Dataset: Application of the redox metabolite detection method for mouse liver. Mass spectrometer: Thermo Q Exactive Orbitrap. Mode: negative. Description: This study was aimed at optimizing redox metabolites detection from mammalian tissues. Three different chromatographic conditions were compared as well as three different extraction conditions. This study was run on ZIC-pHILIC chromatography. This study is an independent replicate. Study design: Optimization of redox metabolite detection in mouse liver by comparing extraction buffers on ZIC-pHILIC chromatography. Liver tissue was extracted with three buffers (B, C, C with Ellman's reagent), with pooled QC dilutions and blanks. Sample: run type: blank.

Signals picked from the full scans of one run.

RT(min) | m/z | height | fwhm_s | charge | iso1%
6.87 | 239.129 | 1.1e4 | 5 | - | -
6.87 | 352.895 | 1.1e4 | 6 | - | -
6.89 | 201.077 | 1.7e4 | 18 | - | -
6.89 | 253.145 | 1.6e4 | 12 | - | -
6.89 | 431.031 | 1.5e4 | 6 | - | -
6.89 | 278.881 | 1.2e4 | 11 | - | -
6.92 | 97.030 | 2.0e4 | 12 | - | -
6.92 | 123.045 | 2.0e4 | 44 | - | -
6.92 | 397.227 | 1.8e4 | 12 | - | -
6.92 | 101.981 | 1.7e4 | 11 | - | -
6.92 | 381.232 | 1.7e4 | 9 | - | -
6.92 | 136.017 | 1.6e4 | 9 | - | -
6.92 | 250.152 | 1.5e4 | 14 | - | -
6.92 | 166.051 | 1.5e4 | 32 | - | -
6.92 | 113.036 | 1.5e4 | 11 | - | -
6.92 | 241.181 | 1.4e4 | 14 | - | -
6.92 | 344.854 | 1.3e4 | 6 | - | -
6.92 | 409.167 | 1.2e4 | 3 | - | -
6.92 | 255.160 | 1.1e4 | 6 | - | -
6.94 | 143.035 | 2.3e4 | 59 | - | -
6.94 | 233.191 | 2.0e4 | 13 | - | -
6.94 | 236.096 | 2.0e4 | 9 | - | -
6.94 | 359.892 | 1.6e4 | 6 | - | -
6.94 | 113.097 | 1.5e4 | 14 | - | -
6.94 | 94.977 | 1.5e4 | 6 | - | -
6.94 | 380.863 | 1.4e4 | 20 | - | -
6.94 | 240.059 | 1.3e4 | 9 | - | -
6.97 | 160.062 | 1.6e4 | 27 | - | -
6.97 | 292.891 | 1.5e4 | 9 | - | -
7.00 | 163.040 | 1.7e4 | 21 | - | -
7.00 | 89.043 | 1.6e4 | 9 | - | -
7.00 | 327.190 | 1.5e4 | 6 | - | -
7.00 | 167.072 | 1.2e4 | 6 | - | -
7.00 | 410.825 | 1.1e4 | 8 | - | -
7.02 | 164.955 | 2.3e4 | 29 | - | -
7.02 | 358.881 | 2.3e4 | 5 | - | -
7.02 | 187.061 | 2.1e4 | 23 | - | -
7.02 | 299.914 | 1.8e4 | 9 | - | -
7.02 | 197.155 | 1.8e4 | 8 | - | -
7.02 | 173.118 | 1.8e4 | 11 | - | -
7.02 | 108.046 | 1.5e4 | 9 | - | -
7.02 | 288.887 | 1.5e4 | 8 | - | -
7.02 | 236.125 | 1.3e4 | 8 | - | -
7.02 | 155.947 | 1.3e4 | 14 | - | -
7.02 | 277.217 | 1.2e4 | 6 | - | -
7.05 | 149.061 | 2.3e4 | 24 | - | -
7.05 | 119.050 | 1.9e4 | 94 | - | -
7.05 | 192.103 | 1.8e4 | 20 | - | -
7.05 | 197.118 | 1.6e4 | 14 | - | -
7.05 | 121.066 | 1.6e4 | 12 | - | -
7.05 | 180.990 | 1.5e4 | 8 | - | -
7.05 | 315.058 | 1.4e4 | 5 | - | -
7.05 | 314.887 | 1.3e4 | 5 | - | -
7.05 | 206.163 | 1.3e4 | 14 | - | -
7.05 | 213.113 | 1.1e4 | 6 | - | -
7.07 | 167.058 | 1.8e4 | 30 | - | -
7.07 | 421.227 | 1.6e4 | 6 | - | -
7.07 | 293.143 | 1.6e4 | 11 | - | -
7.07 | 197.082 | 1.5e4 | 21 | - | -
7.07 | 251.148 | 1.3e4 | 6 | - | -
7.07 | 406.903 | 1.3e4 | 6 | - | -
7.07 | 242.176 | 1.2e4 | 8 | - | -
7.07 | 254.919 | 1.2e4 | 11 | - | -
7.10 | 213.150 | 1.3e4 | 9 | - | -
7.10 | 172.106 | 1.2e4 | 9 | - | -
7.10 | 297.280 | 1.1e4 | 9 | - | -
7.12 | 97.030 | 2.0e4 | 8 | - | -
7.12 | 83.014 | 1.6e4 | 20 | - | -
7.12 | 108.022 | 1.5e4 | 14 | - | -
7.12 | 290.029 | 1.3e4 | 7 | - | -
7.12 | 275.169 | 1.2e4 | 12 | - | -
7.15 | 130.051 | 1.6e4 | 17 | - | -
7.15 | 372.067 | 1.5e4 | 5 | - | -
7.15 | 183.139 | 1.4e4 | 8 | - | -
7.15 | 126.056 | 1.2e4 | 9 | - | -
7.15 | 267.144 | 1.1e4 | 3 | - | -
7.15 | 172.970 | 1.1e4 | 6 | - | -
7.17 | 126.092 | 1.6e4 | 11 | - | -
7.17 | 156.954 | 1.5e4 | 12 | - | -
7.17 | 348.883 | 1.4e4 | 5 | - | -
7.17 | 142.051 | 1.3e4 | 23 | - | -
7.17 | 130.096 | 1.3e4 | 6 | - | -
7.17 | 125.900 | 1.3e4 | 6 | - | -
7.17 | 236.096 | 1.3e4 | 13 | - | -
7.17 | 169.135 | 1.2e4 | 6 | - | -
7.20 | 137.941 | 1.7e4 | 8 | - | -
7.20 | 420.855 | 1.6e4 | 19 | - | -
7.20 | 201.077 | 1.4e4 | 11 | - | -
7.22 | 421.226 | 2.1e4 | 5 | - | -
7.22 | 141.056 | 2.1e4 | 29 | - | -
7.22 | 224.028 | 1.5e4 | 5 | - | -
7.22 | 335.051 | 1.3e4 | 5 | - | -
7.22 | 313.079 | 1.2e4 | 11 | - | -
7.25 | 247.170 | 1.6e4 | 5 | - | -
7.25 | 236.125 | 1.5e4 | 6 | - | -
7.25 | 241.057 | 1.4e4 | 3 | - | -
7.27 | 311.296 | 1.7e4 | 12 | - | -
7.27 | 197.155 | 1.7e4 | 6 | - | -
7.27 | 186.115 | 1.4e4 | 6 | - | -
7.27 | 112.999 | 1.3e4 | 12 | - | -
